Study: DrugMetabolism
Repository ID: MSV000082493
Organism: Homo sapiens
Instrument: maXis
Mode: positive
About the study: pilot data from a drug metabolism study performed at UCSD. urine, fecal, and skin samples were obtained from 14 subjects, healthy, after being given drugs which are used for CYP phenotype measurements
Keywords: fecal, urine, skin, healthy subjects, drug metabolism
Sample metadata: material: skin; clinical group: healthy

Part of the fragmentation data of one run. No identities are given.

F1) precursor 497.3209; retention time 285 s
picco 85.0956: 3; picco 89.0548: 8; picco 133.0815: 8; picco 177.1087: 6; picco 486.3265: 3; picco 494.3086: 4; picco 494.8181: 2; picco 495.3078: 3; picco 495.3930: 4; picco 497.3197: 100

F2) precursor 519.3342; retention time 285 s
picco 133.0842: 2; picco 177.1097: 2; picco 517.3717: 100; picco 519.3325: 49

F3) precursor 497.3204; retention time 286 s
picco 85.0967: 3; picco 89.0547: 6; picco 133.0835: 7; picco 177.1093: 6; picco 199.1254: 2; picco 327.2000: 2; picco 494.3135: 3; picco 494.8179: 2; picco 495.3873: 5; picco 497.3193: 100

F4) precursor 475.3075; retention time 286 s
picco 89.0548: 2; picco 133.0824: 3; picco 473.3448: 100; picco 475.3071: 61

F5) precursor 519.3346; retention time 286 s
picco 133.0823: 3; picco 516.3195: 2; picco 517.3714: 100; picco 519.3329: 59

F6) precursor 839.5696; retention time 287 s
picco 835.6133: 2; picco 836.6110: 1; picco 839.5698: 100

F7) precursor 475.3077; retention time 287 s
picco 89.0558: 3; picco 133.0837: 4; picco 177.1100: 3; picco 472.2962: 2; picco 472.7986: 2; picco 473.3450: 100; picco 475.3062: 89

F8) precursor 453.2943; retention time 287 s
picco 85.0959: 2; picco 89.0545: 5; picco 99.1118: 1; picco 133.0828: 5; picco 146.0931: 2; picco 177.1115: 5; picco 221.1400: 1; picco 450.7856: 2; picco 451.3567: 1; picco 453.2935: 100

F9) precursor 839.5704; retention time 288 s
picco 835.6064: 1; picco 836.6150: 1; picco 837.5469: 1; picco 839.5687: 100

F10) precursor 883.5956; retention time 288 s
picco 879.6473: 3; picco 880.6414: 1; picco 883.5948: 100

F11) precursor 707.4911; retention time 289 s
picco 705.4714: 1; picco 707.4911: 100

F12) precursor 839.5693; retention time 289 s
picco 835.6235: 2; picco 836.6260: 1; picco 839.5698: 100

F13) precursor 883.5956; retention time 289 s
picco 177.1065: 1; picco 879.6408: 2; picco 880.6458: 1; picco 883.5963: 100

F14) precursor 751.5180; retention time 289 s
picco 751.5175: 100

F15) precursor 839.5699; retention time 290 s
picco 835.6168: 2; picco 836.6164: 1; picco 839.5688: 100

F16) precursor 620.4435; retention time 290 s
picco 477.9869: 2; picco 540.0043: 5; picco 617.4239: 2; picco 620.4432: 100

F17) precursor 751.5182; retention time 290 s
picco 751.5170: 100

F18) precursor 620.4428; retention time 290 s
picco 540.0092: 4; picco 620.4434: 100

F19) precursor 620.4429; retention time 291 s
picco 540.0062: 2; picco 620.4428: 100

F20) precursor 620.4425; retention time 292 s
picco 540.0040: 3; picco 620.4427: 100

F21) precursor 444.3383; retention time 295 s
picco 389.1696: 5; picco 444.3380: 100

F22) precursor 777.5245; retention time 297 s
picco 355.2822: 81; picco 356.2861: 22; picco 357.2953: 3; picco 389.1716: 3; picco 445.2336: 100; picco 446.2371: 22; picco 447.2308: 5

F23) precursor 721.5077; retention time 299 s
picco 133.0826: 1; picco 337.1128: 1; picco 385.2016: 1; picco 496.8352: 1; picco 718.4401: 1; picco 719.4254: 3; picco 719.4972: 2; picco 719.7093: 1; picco 719.9444: 1; picco 721.5063: 100

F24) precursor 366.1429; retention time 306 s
picco 85.0977: 5; picco 101.0534: 5; picco 117.0884: 5; picco 155.0527: 7; picco 243.0962: 6; picco 249.1645: 6; picco 324.3315: 17; picco 342.1877: 5; picco 347.3100: 11; picco 366.1390: 100

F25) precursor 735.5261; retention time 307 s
picco 201.1647: 3; picco 337.1089: 5; picco 418.3110: 4; picco 460.2752: 3; picco 732.4485: 6; picco 732.4982: 5; picco 733.4473: 13; picco 733.4985: 14; picco 733.9551: 4; picco 735.5242: 100

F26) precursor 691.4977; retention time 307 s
picco 408.3029: 3; picco 415.2263: 4; picco 451.2637: 10; picco 513.2889: 3; picco 615.0385: 3; picco 657.4179: 3; picco 688.4620: 4; picco 688.6807: 4; picco 689.4199: 10; picco 691.4928: 100

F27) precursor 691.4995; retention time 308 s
picco 337.1151: 3; picco 365.1387: 4; picco 383.2666: 2; picco 423.3276: 2; picco 451.2661: 4; picco 688.4694: 4; picco 689.3705: 5; picco 689.4166: 2; picco 689.4728: 7; picco 691.4959: 100

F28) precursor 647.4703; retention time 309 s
picco 133.0940: 2; picco 234.9534: 3; picco 309.1567: 2; picco 337.1043: 73; picco 337.1964: 2; picco 338.1090: 9; picco 644.4322: 6; picco 645.3908: 5; picco 645.4278: 6; picco 647.4685: 100

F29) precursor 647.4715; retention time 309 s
picco 89.0541: 2; picco 184.0683: 2; picco 299.1487: 2; picco 334.2143: 2; picco 337.1042: 66; picco 338.1127: 3; picco 644.4399: 3; picco 645.4287: 5; picco 645.9444: 2; picco 647.4692: 100

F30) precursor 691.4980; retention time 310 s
picco 337.1032: 4; picco 510.4296: 2; picco 528.3742: 3; picco 687.4667: 2; picco 688.4080: 4; picco 688.4825: 7; picco 689.3952: 4; picco 689.4380: 7; picco 689.4867: 5; picco 691.4983: 100

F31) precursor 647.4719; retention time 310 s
picco 231.1714: 2; picco 337.1053: 92; picco 338.1061: 11; picco 512.0008: 2; picco 643.5223: 2; picco 644.3681: 3; picco 645.3326: 2; picco 645.3990: 5; picco 645.4525: 6; picco 647.4701: 100

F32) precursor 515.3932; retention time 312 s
picco 184.0612: 1; picco 281.2481: 3; picco 299.2393: 1; picco 397.2759: 2; picco 512.2864: 1; picco 512.3959: 2; picco 512.4739: 1; picco 512.8887: 2; picco 513.3542: 12; picco 515.3931: 100

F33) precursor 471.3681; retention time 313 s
picco 219.1628: 2; picco 227.1250: 2; picco 231.0204: 2; picco 315.1474: 2; picco 354.2951: 2; picco 373.2448: 3; picco 389.1689: 2; picco 469.3269: 4; picco 469.3572: 3; picco 471.3650: 100

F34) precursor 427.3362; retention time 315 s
picco 123.1145: 3; picco 175.1441: 4; picco 197.1264: 3; picco 325.2617: 3; picco 381.3202: 6; picco 382.3219: 3; picco 393.3514: 6; picco 411.3689: 7; picco 425.3139: 5; picco 427.3378: 100

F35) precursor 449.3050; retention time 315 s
picco 85.1049: 7; picco 195.1051: 8; picco 369.3009: 22; picco 401.3478: 8; picco 411.3583: 17; picco 431.3544: 9; picco 432.3609: 11; picco 446.3731: 15; picco 447.3068: 13; picco 449.3010: 100

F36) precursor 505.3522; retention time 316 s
picco 165.0961: 2; picco 211.1117: 3; picco 217.1230: 2; picco 275.1286: 3; picco 283.1833: 3; picco 317.1902: 2; picco 400.3269: 2; picco 502.3737: 7; picco 503.3112: 7; picco 505.3478: 100

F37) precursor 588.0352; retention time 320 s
picco 188.0990: 8; picco 210.1168: 9; picco 232.1284: 7; picco 353.1892: 5; picco 393.3503: 8; picco 411.3552: 5; picco 585.3415: 6; picco 585.4354: 11; picco 586.4194: 8; picco 588.0314: 100

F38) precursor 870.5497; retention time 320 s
picco 133.0858: 5; picco 188.1017: 8; picco 866.5063: 6; picco 866.5765: 5; picco 867.4455: 5; picco 867.5096: 6; picco 867.5970: 8; picco 868.0800: 7; picco 868.5848: 16; picco 870.5514: 100

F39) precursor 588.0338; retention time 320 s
picco 166.0939: 5; picco 333.1847: 5; picco 411.3584: 5; picco 569.3184: 6; picco 585.3717: 5; picco 585.4269: 12; picco 586.0555: 6; picco 586.3982: 7; picco 586.4229: 8; picco 588.0331: 100

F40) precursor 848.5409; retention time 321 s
picco 177.1125: 6; picco 207.1000: 4; picco 365.1439: 4; picco 505.3432: 4; picco 844.5578: 4; picco 845.5320: 5; picco 846.0603: 9; picco 846.4782: 5; picco 846.5627: 13; picco 848.5378: 100

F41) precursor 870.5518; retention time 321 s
picco 123.0749: 4; picco 206.7817: 5; picco 753.4702: 5; picco 838.0439: 5; picco 839.8430: 4; picco 867.5709: 6; picco 868.0597: 10; picco 868.5281: 7; picco 869.0371: 6; picco 870.5515: 100

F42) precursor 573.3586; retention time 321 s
picco 102.0643: 8; picco 115.0684: 5; picco 133.0810: 7; picco 177.1115: 5; picco 261.1099: 4; picco 337.1046: 10; picco 570.4068: 11; picco 571.3613: 5; picco 571.4224: 9; picco 573.3546: 100

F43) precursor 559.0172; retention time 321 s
picco 89.0548: 6; picco 177.1092: 8; picco 188.1039: 4; picco 210.1108: 5; picco 254.1407: 4; picco 541.3641: 4; picco 556.3832: 7; picco 557.3204: 6; picco 557.3855: 11; picco 559.0174: 100

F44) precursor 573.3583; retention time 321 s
picco 87.0381: 8; picco 117.0863: 6; picco 173.1171: 6; picco 185.1157: 16; picco 337.1116: 15; picco 503.3310: 6; picco 510.3524: 7; picco 570.4053: 9; picco 571.4084: 12; picco 573.3599: 100

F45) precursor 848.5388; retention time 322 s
picco 221.1192: 4; picco 251.0989: 4; picco 283.2615: 5; picco 337.1105: 7; picco 534.3541: 5; picco 815.5446: 5; picco 845.4946: 4; picco 845.5604: 9; picco 846.5325: 4; picco 848.5368: 100

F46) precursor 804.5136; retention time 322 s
picco 117.0874: 2; picco 133.0870: 2; picco 177.1105: 2; picco 221.1388: 3; picco 800.5798: 2; picco 801.5269: 2; picco 802.0362: 8; picco 802.4750: 4; picco 802.5361: 7; picco 804.5112: 100

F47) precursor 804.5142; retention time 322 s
picco 144.0765: 2; picco 166.0888: 2; picco 177.1104: 2; picco 365.1375: 2; picco 800.3105: 2; picco 801.5231: 4; picco 802.0339: 12; picco 802.4883: 2; picco 802.5425: 12; picco 804.5131: 100

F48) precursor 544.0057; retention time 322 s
picco 89.0557: 8; picco 146.0903: 5; picco 177.1126: 4; picco 254.1429: 5; picco 337.1055: 5; picco 541.3549: 6; picco 541.4030: 13; picco 541.4457: 6; picco 542.4033: 4; picco 544.0046: 100

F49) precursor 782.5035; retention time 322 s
picco 89.0560: 3; picco 117.0898: 2; picco 133.0845: 4; picco 144.0745: 4; picco 177.1027: 2; picco 337.1079: 3; picco 780.0232: 10; picco 780.4776: 2; picco 780.5276: 7; picco 782.4989: 100

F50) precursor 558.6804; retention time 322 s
picco 175.1324: 15; picco 209.1171: 10; picco 232.1236: 11; picco 300.2250: 15; picco 331.2254: 8; picco 339.8907: 8; picco 555.3898: 18; picco 556.4061: 18; picco 556.6617: 8; picco 558.6827: 100

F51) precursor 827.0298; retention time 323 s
picco 337.1004: 8; picco 365.1346: 8; picco 509.3311: 6; picco 800.1111: 5; picco 804.5128: 7; picco 823.5671: 16; picco 824.0315: 7; picco 824.5389: 15; picco 825.0514: 11; picco 827.0298: 100

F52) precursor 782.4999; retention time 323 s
picco 117.0888: 1; picco 133.0847: 2; picco 221.1291: 1; picco 283.2653: 2; picco 337.1064: 2; picco 464.3159: 1; picco 779.5095: 2; picco 780.0217: 14; picco 780.5229: 11; picco 782.4999: 100

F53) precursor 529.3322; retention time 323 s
picco 133.0833: 9; picco 188.1005: 12; picco 251.0589: 10; picco 252.0529: 11; picco 307.1128: 15; picco 325.1260: 13; picco 527.3235: 11; picco 527.3868: 9; picco 527.6342: 7; picco 529.3314: 100

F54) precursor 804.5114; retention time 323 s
picco 489.2906: 10; picco 716.9690: 10; picco 760.4969: 11; picco 801.5345: 12; picco 801.5597: 14; picco 802.0348: 12; picco 802.2053: 13; picco 802.5306: 15; picco 802.9638: 16; picco 804.5120: 100

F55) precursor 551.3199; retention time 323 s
picco 225.0499: 2; picco 346.2984: 2; picco 477.2555: 3; picco 492.3088: 3; picco 548.6392: 3; picco 549.2659: 3; picco 549.3065: 13; picco 549.3666: 5; picco 549.4013: 4; picco 551.3196: 100

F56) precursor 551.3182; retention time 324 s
picco 123.0744: 4; picco 222.1219: 3; picco 337.1017: 4; picco 435.3805: 4; picco 449.2487: 4; picco 548.4758: 4; picco 549.3047: 9; picco 549.3719: 17; picco 549.4816: 4; picco 551.3174: 100

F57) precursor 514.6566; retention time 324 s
picco 197.2261: 12; picco 204.1611: 12; picco 285.2428: 14; picco 320.6921: 12; picco 371.2421: 11; picco 413.2521: 11; picco 436.3701: 16; picco 481.2713: 11; picco 512.3585: 12; picco 514.6571: 100

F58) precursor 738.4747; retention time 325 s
picco 133.0806: 3; picco 177.1062: 3; picco 337.1098: 2; picco 694.4587: 3; picco 727.4823: 2; picco 735.5203: 25; picco 735.6175: 3; picco 735.9938: 7; picco 736.5194: 18; picco 738.4739: 100

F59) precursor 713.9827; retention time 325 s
picco 124.0737: 10; picco 133.0801: 30; picco 144.0749: 10; picco 175.1284: 10; picco 177.1131: 18; picco 232.1293: 11; picco 244.1592: 12; picco 705.9496: 10; picco 711.4952: 16; picco 713.9808: 100

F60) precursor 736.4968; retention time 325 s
picco 166.0886: 51; picco 177.1017: 38; picco 254.1453: 44; picco 337.1095: 72; picco 365.1488: 41; picco 694.9524: 42; picco 727.9874: 38; picco 732.5505: 47; picco 733.4526: 100; picco 733.5037: 54

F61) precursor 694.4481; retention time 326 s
picco 133.0812: 1; picco 177.1135: 1; picco 337.1058: 2; picco 683.4559: 2; picco 691.3646: 1; picco 691.4979: 9; picco 691.9684: 8; picco 692.3717: 1; picco 692.4798: 9; picco 694.4460: 100

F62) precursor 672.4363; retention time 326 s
picco 89.0539: 2; picco 133.0834: 3; picco 166.0829: 1; picco 177.1093: 2; picco 221.1369: 2; picco 661.4462: 2; picco 669.9545: 9; picco 670.4567: 5; picco 670.5292: 1; picco 672.4340: 100

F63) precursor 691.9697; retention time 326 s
picco 133.0822: 36; picco 144.0751: 17; picco 166.0873: 31; picco 177.1099: 39; picco 337.1077: 40; picco 628.5993: 15; picco 684.4496: 23; picco 688.4545: 18; picco 689.4630: 29; picco 691.9667: 100

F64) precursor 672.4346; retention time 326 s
picco 89.0551: 2; picco 133.0836: 2; picco 177.1116: 2; picco 661.4371: 3; picco 661.9438: 2; picco 669.4457: 1; picco 669.9543: 10; picco 670.4603: 8; picco 670.5187: 1; picco 672.4355: 100

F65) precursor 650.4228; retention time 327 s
picco 133.0829: 3; picco 177.1093: 3; picco 337.1048: 30; picco 338.1060: 4; picco 647.3431: 11; picco 647.4675: 13; picco 647.9429: 7; picco 648.3446: 4; picco 648.4565: 7; picco 650.4218: 100

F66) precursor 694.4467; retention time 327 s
picco 133.0794: 3; picco 337.1050: 5; picco 650.3953: 2; picco 683.4532: 3; picco 691.3708: 13; picco 691.4949: 60; picco 691.9693: 7; picco 692.3699: 8; picco 692.4987: 28; picco 694.4491: 100

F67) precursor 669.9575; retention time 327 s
picco 89.0549: 23; picco 133.0851: 14; picco 177.1110: 41; picco 210.1131: 14; picco 254.1393: 18; picco 639.9233: 13; picco 661.4491: 19; picco 667.4258: 15; picco 667.4686: 17; picco 669.9595: 100

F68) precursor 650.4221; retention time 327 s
picco 133.0823: 2; picco 337.1043: 40; picco 338.1077: 5; picco 639.4277: 2; picco 647.3419: 7; picco 647.4705: 25; picco 647.9437: 9; picco 648.3455: 3; picco 648.4578: 12; picco 650.4213: 100

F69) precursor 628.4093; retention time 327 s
picco 89.0546: 2; picco 133.0820: 3; picco 177.1122: 2; picco 221.1372: 2; picco 545.4009: 2; picco 617.9155: 2; picco 618.4312: 1; picco 625.9310: 5; picco 626.4293: 4; picco 628.4085: 100

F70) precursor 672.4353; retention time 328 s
picco 133.0830: 4; picco 155.1002: 2; picco 177.1123: 2; picco 276.1548: 2; picco 628.4219: 3; picco 669.4468: 5; picco 669.9592: 7; picco 670.3710: 2; picco 670.4479: 5; picco 672.4329: 100

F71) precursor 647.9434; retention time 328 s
picco 133.0844: 4; picco 177.1129: 5; picco 191.7793: 3; picco 337.1038: 100; picco 338.1101: 19; picco 639.4326: 7; picco 644.4497: 3; picco 645.4466: 8; picco 646.3994: 3; picco 647.9477: 25

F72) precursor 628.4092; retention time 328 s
picco 133.0800: 2; picco 177.1118: 2; picco 188.1002: 1; picco 210.1115: 1; picco 377.2155: 1; picco 617.4145: 1; picco 617.9145: 2; picco 625.9327: 5; picco 626.4302: 4; picco 628.4097: 100

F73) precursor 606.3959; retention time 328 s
picco 89.0551: 3; picco 133.0820: 1; picco 166.0883: 1; picco 177.1086: 1; picco 232.1249: 1; picco 365.1415: 1; picco 603.4442: 22; picco 603.9192: 3; picco 604.4439: 9; picco 606.3951: 100

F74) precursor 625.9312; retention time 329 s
picco 133.0835: 2; picco 415.9771: 3; picco 477.9936: 2; picco 540.0062: 5; picco 541.0148: 3; picco 617.4198: 4; picco 622.0298: 45; picco 623.0311: 100; picco 624.0313: 17; picco 625.9291: 7

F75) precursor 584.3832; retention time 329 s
picco 89.0548: 3; picco 133.0828: 3; picco 166.0874: 2; picco 177.1086: 2; picco 188.1012: 1; picco 221.1402: 1; picco 573.3834: 2; picco 581.9044: 4; picco 582.4099: 3; picco 584.3824: 100

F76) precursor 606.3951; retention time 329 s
picco 133.0799: 2; picco 177.1137: 1; picco 188.1016: 1; picco 232.1264: 1; picco 309.2766: 2; picco 595.4007: 2; picco 603.4457: 14; picco 603.9189: 3; picco 604.4384: 7; picco 606.3948: 100

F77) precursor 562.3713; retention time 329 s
picco 133.0849: 5; picco 207.0972: 3; picco 207.1343: 12; picco 251.1234: 4; picco 266.1476: 4; picco 298.1450: 5; picco 551.3815: 3; picco 559.4169: 41; picco 560.4222: 17; picco 562.3693: 100

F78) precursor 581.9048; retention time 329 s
picco 89.0564: 33; picco 133.0790: 36; picco 177.1090: 34; picco 188.0985: 33; picco 221.1347: 29; picco 573.3929: 52; picco 573.8889: 67; picco 578.6764: 37; picco 579.3887: 100; picco 581.9072: 100

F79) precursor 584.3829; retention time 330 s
picco 117.0872: 1; picco 166.0885: 1; picco 177.1080: 1; picco 551.8723: 1; picco 558.0156: 2; picco 581.3639: 1; picco 581.4340: 1; picco 581.9007: 3; picco 582.4092: 4; picco 584.3828: 100

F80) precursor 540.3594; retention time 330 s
picco 89.0543: 3; picco 133.0816: 8; picco 155.0958: 2; picco 177.1117: 3; picco 497.2827: 2; picco 529.3598: 2; picco 529.8665: 2; picco 537.4091: 1; picco 538.3537: 2; picco 540.3555: 100

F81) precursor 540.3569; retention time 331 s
picco 89.0550: 2; picco 133.0835: 3; picco 144.0734: 2; picco 177.1110: 1; picco 497.2797: 2; picco 529.3712: 2; picco 537.3860: 1; picco 537.8842: 2; picco 538.3829: 3; picco 540.3572: 100

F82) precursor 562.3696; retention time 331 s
picco 89.0551: 3; picco 207.0982: 6; picco 207.1340: 17; picco 227.1256: 3; picco 251.1196: 5; picco 267.1575: 4; picco 298.1392: 5; picco 559.4156: 4; picco 560.3591: 3; picco 562.3690: 100

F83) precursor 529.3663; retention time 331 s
picco 89.0561: 9; picco 166.0873: 11; picco 188.0990: 11; picco 232.1229: 10; picco 245.1366: 10; picco 251.0556: 9; picco 472.3666: 9; picco 525.3761: 8; picco 526.3782: 100; picco 527.3741: 25

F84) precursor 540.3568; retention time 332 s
picco 144.0775: 4; picco 254.1364: 2; picco 417.2531: 2; picco 497.2780: 4; picco 525.3513: 1; picco 529.8752: 2; picco 537.3019: 2; picco 537.3739: 2; picco 538.3819: 3; picco 540.3559: 100

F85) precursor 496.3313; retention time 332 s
picco 109.1018: 2; picco 124.0764: 3; picco 133.0830: 6; picco 177.1113: 4; picco 295.2297: 2; picco 477.3303: 3; picco 485.3407: 2; picco 485.8395: 2; picco 493.3255: 3; picco 496.3299: 100

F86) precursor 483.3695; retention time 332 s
picco 89.0551: 3; picco 344.2469: 2; picco 373.2023: 2; picco 373.7346: 3; picco 375.2157: 2; picco 445.3695: 2; picco 464.3802: 3; picco 480.3131: 2; picco 480.3601: 3; picco 481.3496: 100

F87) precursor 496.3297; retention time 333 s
picco 89.0548: 2; picco 99.1115: 1; picco 133.0849: 1; picco 166.0879: 2; picco 232.1271: 1; picco 373.7108: 1; picco 485.3336: 1; picco 493.3815: 2; picco 494.3519: 2; picco 496.3294: 100

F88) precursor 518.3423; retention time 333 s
picco 166.0866: 6; picco 173.0770: 1; picco 174.0878: 1; picco 177.1062: 1; picco 329.2540: 1; picco 471.1021: 1; picco 515.3712: 4; picco 515.4285: 2; picco 516.3653: 2; picco 518.3428: 100

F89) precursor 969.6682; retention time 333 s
picco 117.0854: 1; picco 133.0818: 1; picco 337.1096: 2; picco 440.3647: 1; picco 441.2267: 2; picco 965.6343: 2; picco 965.7180: 3; picco 966.6915: 2; picco 967.6907: 1; picco 969.6675: 100

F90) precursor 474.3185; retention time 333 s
picco 89.0545: 3; picco 133.0820: 5; picco 177.1071: 9; picco 251.0478: 3; picco 307.1047: 3; picco 313.2740: 7; picco 351.2006: 3; picco 363.1696: 8; picco 364.1786: 5; picco 474.3168: 100

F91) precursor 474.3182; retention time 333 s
picco 89.0536: 2; picco 217.1447: 3; picco 313.2732: 4; picco 363.1700: 2; picco 419.2328: 5; picco 455.3733: 8; picco 456.3745: 3; picco 463.3234: 3; picco 471.3635: 2; picco 474.3156: 100

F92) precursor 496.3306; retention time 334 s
picco 272.1626: 3; picco 283.0781: 3; picco 299.1639: 3; picco 377.1081: 3; picco 381.2782: 13; picco 382.2976: 3; picco 395.2890: 3; picco 459.3778: 3; picco 477.3338: 3; picco 496.3313: 100

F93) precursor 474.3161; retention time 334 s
picco 167.0866: 4; picco 307.1239: 5; picco 308.1133: 6; picco 313.2719: 4; picco 363.1657: 11; picco 364.1716: 6; picco 419.2436: 4; picco 426.3410: 4; picco 455.3811: 11; picco 474.3167: 100

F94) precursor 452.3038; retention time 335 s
picco 155.0913: 4; picco 161.1332: 6; picco 175.1290: 9; picco 201.1604: 7; picco 226.1259: 5; picco 239.2290: 4; picco 404.3496: 5; picco 449.3243: 45; picco 450.3264: 34; picco 452.3068: 100

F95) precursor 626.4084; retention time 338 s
picco 476.9944: 2; picco 541.0107: 4; picco 622.0411: 5; picco 623.0308: 100; picco 623.4277: 3; picco 623.4802: 2; picco 624.0347: 34; picco 624.3853: 3; picco 624.4434: 3; picco 626.4153: 12

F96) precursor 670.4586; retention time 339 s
picco 283.2639: 11; picco 365.1415: 7; picco 667.4445: 20; picco 667.5079: 13; picco 667.7873: 18; picco 668.3961: 9; picco 668.4604: 12; picco 668.5057: 10; picco 668.6030: 7; picco 670.4519: 100

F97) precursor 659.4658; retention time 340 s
picco 175.1323: 47; picco 186.1222: 63; picco 215.1407: 43; picco 401.2167: 48; picco 656.0791: 75; picco 656.4163: 100; picco 656.7491: 42; picco 657.0823: 44; picco 657.4383: 55; picco 657.4919: 49

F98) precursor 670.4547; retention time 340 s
picco 273.1814: 5; picco 311.2905: 6; picco 667.3922: 7; picco 667.4468: 15; picco 667.5814: 6; picco 667.7873: 20; picco 668.1313: 8; picco 668.4642: 17; picco 668.7928: 8; picco 670.4573: 100

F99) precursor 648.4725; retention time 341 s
picco 99.0775: 5; picco 117.0860: 13; picco 166.1239: 7; picco 175.1314: 13; picco 204.1592: 5; picco 233.1747: 9; picco 291.2250: 4; picco 337.1058: 100; picco 338.1117: 19; picco 645.4402: 4

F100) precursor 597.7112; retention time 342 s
picco 133.0825: 4; picco 144.0744: 7; picco 189.1104: 5; picco 196.1036: 6; picco 232.1277: 7; picco 302.1578: 4; picco 365.2935: 6; picco 595.4216: 8; picco 595.7313: 5; picco 597.7124: 100
